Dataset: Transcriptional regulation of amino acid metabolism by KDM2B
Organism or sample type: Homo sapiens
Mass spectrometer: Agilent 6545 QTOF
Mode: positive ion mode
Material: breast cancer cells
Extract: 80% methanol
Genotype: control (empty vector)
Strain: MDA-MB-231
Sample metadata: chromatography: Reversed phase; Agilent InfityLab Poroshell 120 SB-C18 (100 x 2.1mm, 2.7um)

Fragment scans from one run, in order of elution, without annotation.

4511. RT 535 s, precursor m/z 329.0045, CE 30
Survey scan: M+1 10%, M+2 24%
185.0807|2% / 176.9904|4% / 174.9926|11% / 169.0871|2% / 149.0957|2% / 98.9844|100% / 97.0654|1% / 89.0605|2% / 88.0763|2% / 75.0271|1%

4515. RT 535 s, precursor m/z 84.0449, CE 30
84.0454|100% / 71.9525|1% / 67.0552|1% / 56.9660|1% / 56.0503|19% / 55.0552|10%

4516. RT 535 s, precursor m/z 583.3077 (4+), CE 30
1014.6099|13% / 959.9972|12% / 886.5015|26% / 815.4683|16% / 717.4121|33% / 716.4109|100% / 358.7087|14% / 299.1735|13% / 228.1347|32% / 171.1138|19%

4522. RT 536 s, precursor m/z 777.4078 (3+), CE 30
1014.6053|19% / 887.5228|17% / 886.5022|37% / 815.4699|21% / 717.4139|35% / 716.4107|100% / 313.2248|16% / 299.1737|19% / 228.1349|46% / 171.1134|15%

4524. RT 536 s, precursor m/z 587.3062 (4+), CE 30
1219.5061|12% / 1014.6099|9% / 887.5046|9% / 886.5019|30% / 815.4739|15% / 717.4144|26% / 716.4114|100% / 358.7099|9% / 228.1345|18% / 171.1132|9%

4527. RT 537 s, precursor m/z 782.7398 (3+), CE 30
1219.5061|9% / 1014.6099|12% / 887.5244|14% / 886.5251|31% / 815.4688|18% / 717.4130|27% / 716.4113|100% / 313.2233|13% / 299.1735|9% / 228.1340|25%

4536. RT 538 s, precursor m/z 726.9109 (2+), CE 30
939.6207|10% / 938.6108|16% / 754.5034|30% / 753.5015|100% / 330.1318|22% / 283.1414|12% / 215.1025|20% / 187.1077|39% / 186.1239|10% / 129.1024|21%

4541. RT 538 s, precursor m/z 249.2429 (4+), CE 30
576.5504|15% / 490.4365|8% / 464.4204|23% / 358.8453|12% / 358.3426|29% / 302.2804|14% / 161.0967|10% / 141.1471|12% / 140.1440|100% / 70.4107|9%

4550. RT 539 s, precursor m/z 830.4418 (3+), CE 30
1462.7578|28% / 1104.6328|40% / 1005.5610|28% / 769.4346|28% / 359.1532|100% / 358.1747|56% / 262.1043|33% / 230.1145|72% / 213.0879|31% / 186.1243|23%

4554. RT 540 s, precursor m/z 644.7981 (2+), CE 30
488.1985|23% / 470.2309|30% / 357.1422|70% / 246.1091|40% / 244.0932|100% / 229.0824|54% / 219.0981|74% / 148.0598|86% / 114.0552|37% / 101.0718|23%

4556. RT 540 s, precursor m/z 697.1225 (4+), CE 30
2702.2349|20% / 2702.1018|19% / 1090.5656|28% / 1020.5208|20% / 949.4493|20% / 844.4273|21% / 301.1910|18% / 229.1181|18% / 201.0880|100% / 200.1388|45%

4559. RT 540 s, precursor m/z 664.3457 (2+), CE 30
1028.5142|20% / 930.4550|20% / 929.4695|73% / 814.4464|55% / 629.3797|19% / 628.3801|100% / 300.1575|60% / 229.1180|94% / 201.1227|91% / 143.1173|24%

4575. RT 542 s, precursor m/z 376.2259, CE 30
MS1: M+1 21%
245.1848|7% / 218.1410|6% / 217.1363|100% / 172.1151|34% / 169.0871|1% / 104.0533|20% / 97.0654|2% / 86.0970|23% / 61.0116|2% / 56.0506|2%

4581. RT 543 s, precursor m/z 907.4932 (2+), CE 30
788.4435|41% / 787.4362|100% / 670.3647|19% / 599.3216|33% / 486.2401|21% / 471.2602|14% / 358.1757|61% / 323.1724|23% / 230.1148|59% / 129.1024|16%

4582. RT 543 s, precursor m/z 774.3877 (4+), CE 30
994.4993|75% / 993.9939|74% / 950.8104|67% / 950.4767|59% / 930.4547|53% / 913.4630|69% / 901.4590|60% / 862.4411|100% / 844.4272|56% / 247.1304|99%

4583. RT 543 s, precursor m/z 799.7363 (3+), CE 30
889.5141|34% / 579.3647|56% / 462.2887|33% / 294.1433|31% / 277.1164|68% / 276.1357|100% / 216.0963|45% / 212.1031|55% / 187.1444|84% / 166.0851|62%

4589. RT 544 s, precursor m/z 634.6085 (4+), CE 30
760.4280|32% / 759.4113|89% / 732.4274|36% / 731.4059|100% / 610.3253|38% / 609.8251|41% / 552.8035|37% / 460.2217|36% / 366.2099|55% / 231.1712|31%

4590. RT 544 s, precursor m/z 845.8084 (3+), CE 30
1104.5671|36% / 988.5475|33% / 887.5297|40% / 760.4081|32% / 759.4111|100% / 731.4133|48% / 610.3253|38% / 609.8187|65% / 601.3028|30% / 470.2526|30%

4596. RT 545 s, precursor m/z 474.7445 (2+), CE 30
487.2392|42% / 356.1463|33% / 243.1336|21% / 227.1018|32% / 170.0606|100% / 159.0927|80% / 132.0816|35% / 129.1024|23% / 86.0970|42% / 70.0661|36%

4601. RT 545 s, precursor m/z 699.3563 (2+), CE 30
1002.5281|46% / 891.4648|49% / 874.4454|52% / 817.4271|56% / 591.2525|60% / 583.3019|38% / 574.2961|41% / 186.1237|70% / 136.0758|50% / 129.1024|100%

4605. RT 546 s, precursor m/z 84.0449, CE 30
84.0454|100% / 71.9525|1% / 68.0254|1% / 56.9655|1% / 56.0503|20% / 55.0552|13%

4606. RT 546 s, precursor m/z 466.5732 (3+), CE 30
704.3344|21% / 592.2599|28% / 591.2516|100% / 581.2869|14% / 448.2604|12% / 235.1448|13% / 186.1235|22% / 136.0757|12% / 134.0455|12% / 129.1023|24%

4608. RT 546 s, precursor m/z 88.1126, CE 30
72.9987|9% / 72.0452|3% / 71.0692|2% / 70.0662|100% / 69.0706|4% / 68.0504|2% / 60.0818|2% / 56.0505|4%

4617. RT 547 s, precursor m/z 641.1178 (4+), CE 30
920.0182|82% / 919.5155|100% / 771.4451|86% / 770.9374|90% / 613.6855|76% / 613.3540|87% / 336.0999|97% / 335.1028|63% / 217.0637|71% / 211.1425|61%

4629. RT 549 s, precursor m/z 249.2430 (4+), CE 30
576.5457|17% / 464.4168|22% / 358.8453|9% / 358.3417|19% / 302.2811|14% / 231.0446|7% / 221.0487|7% / 161.0967|11% / 140.1440|100% / 109.1014|9%

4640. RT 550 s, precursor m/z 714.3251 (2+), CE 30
1094.5176|29% / 1078.4966|30% / 1051.4907|28% / 1050.4934|59% / 1007.4559|29% / 979.4431|17% / 350.1738|39% / 245.1276|35% / 217.1335|54% / 120.0812|100%

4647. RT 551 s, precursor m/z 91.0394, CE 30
77.0408|20% / 73.0467|30% / 72.0817|100% / 70.0657|9% / 65.0395|10% / 61.0867|4% / 59.0309|62% / 58.0345|8%

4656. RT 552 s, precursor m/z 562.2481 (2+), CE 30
410.1287|17% / 281.1145|20% / 263.1057|14% / 246.0766|23% / 235.1078|20% / 215.1025|20% / 166.0869|83% / 120.0814|100% / 110.0719|15% / 86.0970|78%

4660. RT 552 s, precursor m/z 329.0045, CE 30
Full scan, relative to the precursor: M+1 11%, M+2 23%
277.7696|1% / 273.0190|1% / 271.1546|1% / 248.3067|1% / 176.9881|3% / 174.9928|9% / 169.0850|2% / 111.0444|2% / 98.9845|100% / 97.0654|3%

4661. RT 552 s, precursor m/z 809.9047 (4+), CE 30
1004.5092|56% / 998.1682|39% / 997.8392|39% / 995.0052|49% / 994.4993|86% / 986.5165|61% / 960.4768|46% / 930.4816|43% / 303.1388|100% / 247.1306|67%

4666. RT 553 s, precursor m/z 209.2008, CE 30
209.2007|100% / 191.1084|2% / 167.1069|2% / 151.0750|2% / 149.0595|5% / 135.1176|2% / 123.0804|2% / 116.9525|2% / 107.0870|3% / 59.0498|2%

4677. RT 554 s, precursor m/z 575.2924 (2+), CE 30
514.2413|8% / 429.1608|9% / 414.7281|15% / 342.1292|14% / 235.1081|30% / 226.1185|12% / 208.1172|12% / 207.1128|100% / 129.1024|19% / 120.0812|15%

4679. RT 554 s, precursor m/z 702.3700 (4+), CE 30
997.5076|62% / 822.0731|82% / 821.7552|58% / 663.0967|61% / 662.8519|65% / 482.2348|64% / 354.1405|100% / 336.1291|75% / 266.1594|75% / 231.1714|54%

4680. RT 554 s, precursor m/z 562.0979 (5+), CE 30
822.0734|78% / 816.0706|85% / 609.0830|82% / 589.3183|66% / 482.2379|97% / 354.1404|99% / 336.1291|74% / 266.1597|100% / 239.1141|77% / 217.0819|69%

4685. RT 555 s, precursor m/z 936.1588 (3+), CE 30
1163.1354|65% / 1098.0913|71% / 1048.5330|58% / 822.4019|54% / 822.0681|61% / 529.3747|61% / 482.2356|72% / 354.1395|100% / 336.1292|87% / 266.1593|84%

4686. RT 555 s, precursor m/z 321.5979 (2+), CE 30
336.1010|14% / 233.0594|22% / 218.0587|26% / 217.0635|13% / 179.0490|18% / 162.0219|15% / 160.0430|100% / 114.0379|23% / 91.0552|17% / 76.0226|12%

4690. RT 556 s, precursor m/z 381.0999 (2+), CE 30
298.0527|16% / 245.0582|33% / 231.0444|13% / 217.0636|18% / 177.0327|11% / 176.0715|8% / 174.0591|15% / 160.0430|100% / 130.0495|8% / 114.0379|14%

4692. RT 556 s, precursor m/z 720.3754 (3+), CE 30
1179.6699|34% / 1178.6721|55% / 1151.6639|20% / 1150.6636|26% / 745.9177|19% / 710.8982|19% / 710.3922|27% / 589.8453|18% / 313.1515|27% / 311.1216|100%

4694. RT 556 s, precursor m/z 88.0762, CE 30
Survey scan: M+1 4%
88.0763|100% / 72.9987|3% / 70.0662|26% / 69.0708|2% / 68.0504|1% / 60.0818|1% / 56.0502|1%

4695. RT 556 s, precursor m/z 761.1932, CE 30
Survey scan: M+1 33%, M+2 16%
527.1331|16% / 298.0528|100% / 295.0740|14% / 235.0221|22% / 231.0445|44% / 217.0637|16% / 177.0327|33% / 176.0715|15% / 160.0430|12% / 130.0495|23%

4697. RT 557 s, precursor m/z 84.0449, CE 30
84.0454|100% / 71.9525|1% / 56.9655|1% / 56.0503|19% / 55.0552|17%

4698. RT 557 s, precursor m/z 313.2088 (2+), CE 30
242.1487|8% / 177.1133|21% / 155.0990|7% / 133.0865|67% / 124.0813|11% / 102.0679|19% / 91.0552|9% / 89.0605|100% / 86.0971|52% / 80.0551|20%

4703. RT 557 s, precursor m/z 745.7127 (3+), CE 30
971.5236|56% / 971.0057|66% / 957.5154|51% / 516.2372|50% / 403.1409|72% / 385.1372|60% / 295.1315|100% / 290.0988|81% / 272.0887|67% / 201.0879|53%

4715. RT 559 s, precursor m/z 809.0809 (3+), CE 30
918.5640|29% / 917.5542|50% / 804.4760|28% / 313.1516|25% / 294.1481|24% / 277.1150|73% / 276.1341|100% / 231.1118|31% / 212.1030|50% / 199.1812|43%

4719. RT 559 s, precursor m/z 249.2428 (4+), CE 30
576.5447|11% / 464.4164|24% / 358.3430|13% / 302.2798|12% / 245.7182|6% / 204.1401|7% / 161.0967|12% / 141.1471|10% / 140.1440|100% / 70.9620|10%

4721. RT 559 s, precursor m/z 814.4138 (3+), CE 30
918.5642|31% / 917.5616|40% / 804.4769|36% / 445.2852|39% / 277.1151|77% / 276.1344|100% / 231.1145|35% / 216.0963|27% / 212.1031|45% / 199.1808|27%

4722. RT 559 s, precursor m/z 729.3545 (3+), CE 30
1345.7482|34% / 988.0172|22% / 870.9633|21% / 385.1388|33% / 290.0994|53% / 272.0886|45% / 270.1073|20% / 237.1243|22% / 201.0874|29% / 166.0855|100%

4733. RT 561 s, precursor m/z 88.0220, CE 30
72.9988|9% / 70.0662|100% / 69.0707|10% / 68.0504|2% / 60.0818|2% / 56.0504|4%

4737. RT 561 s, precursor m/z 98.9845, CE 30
98.9845|100% / 83.0869|1% / 81.0707|1% / 79.0550|1% / 71.0499|2% / 70.0662|1% / 55.0552|1%

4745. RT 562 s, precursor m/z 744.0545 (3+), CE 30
1179.6735|46% / 1178.6749|83% / 1150.6678|38% / 831.4528|32% / 710.8811|32% / 710.3960|51% / 589.8343|31% / 293.1126|73% / 265.1167|58% / 201.0877|100%

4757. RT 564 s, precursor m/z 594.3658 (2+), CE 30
902.5385|20% / 831.5211|15% / 733.4484|30% / 732.4510|100% / 522.3093|17% / 357.2134|29% / 286.1751|52% / 187.1078|44% / 171.1133|15% / 159.1132|32%

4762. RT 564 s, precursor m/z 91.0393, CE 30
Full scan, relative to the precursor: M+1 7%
82.0692|4% / 77.0409|19% / 73.0461|24% / 72.0817|100% / 70.9739|6% / 70.0657|7% / 65.0395|4% / 59.0309|44% / 58.0345|9%

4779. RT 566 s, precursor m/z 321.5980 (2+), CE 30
336.0993|12% / 233.0588|19% / 218.0585|24% / 217.0632|12% / 179.0488|15% / 162.0216|12% / 160.0427|100% / 114.0378|24% / 91.0550|17% / 76.0224|9%

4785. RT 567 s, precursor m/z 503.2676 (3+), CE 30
1126.5466|10% / 899.3836|11% / 800.3165|11% / 269.1624|56% / 237.1357|35% / 220.1073|13% / 209.1403|12% / 129.1024|61% / 120.0812|15% / 110.0719|100%

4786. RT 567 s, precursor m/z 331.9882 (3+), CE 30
716.6752|7% / 715.6726|18% / 604.5657|7% / 603.5490|20% / 428.4137|7% / 427.9151|12% / 371.8511|10% / 141.1468|9% / 140.1439|100% / 98.9845|11%

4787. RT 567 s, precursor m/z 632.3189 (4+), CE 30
765.4020|42% / 726.6996|41% / 726.3675|52% / 681.0243|67% / 680.6873|57% / 665.3364|100% / 641.8120|40% / 636.8136|39% / 636.3087|73% / 627.7938|42%

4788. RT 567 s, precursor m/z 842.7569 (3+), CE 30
1227.6597|44% / 1115.5786|62% / 1114.5573|100% / 1027.5483|35% / 956.5075|36% / 756.4208|31% / 665.3371|57% / 636.8099|32% / 636.3089|72% / 627.8066|41%

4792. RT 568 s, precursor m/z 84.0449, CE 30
84.0454|100% / 71.9531|1% / 56.0503|20% / 55.0552|21% / 53.0032|1%

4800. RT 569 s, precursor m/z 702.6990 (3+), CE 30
1363.7155|40% / 1236.6487|26% / 1235.6533|35% / 385.1370|31% / 290.0989|58% / 272.0882|45% / 242.1514|26% / 237.1240|31% / 201.0876|34% / 166.0874|100%

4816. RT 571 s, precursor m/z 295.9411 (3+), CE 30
589.5243|13% / 557.5056|8% / 477.4056|9% / 463.3845|9% / 268.9022|13% / 254.8880|12% / 250.8939|11% / 236.8778|10% / 141.1467|8% / 140.1439|100%
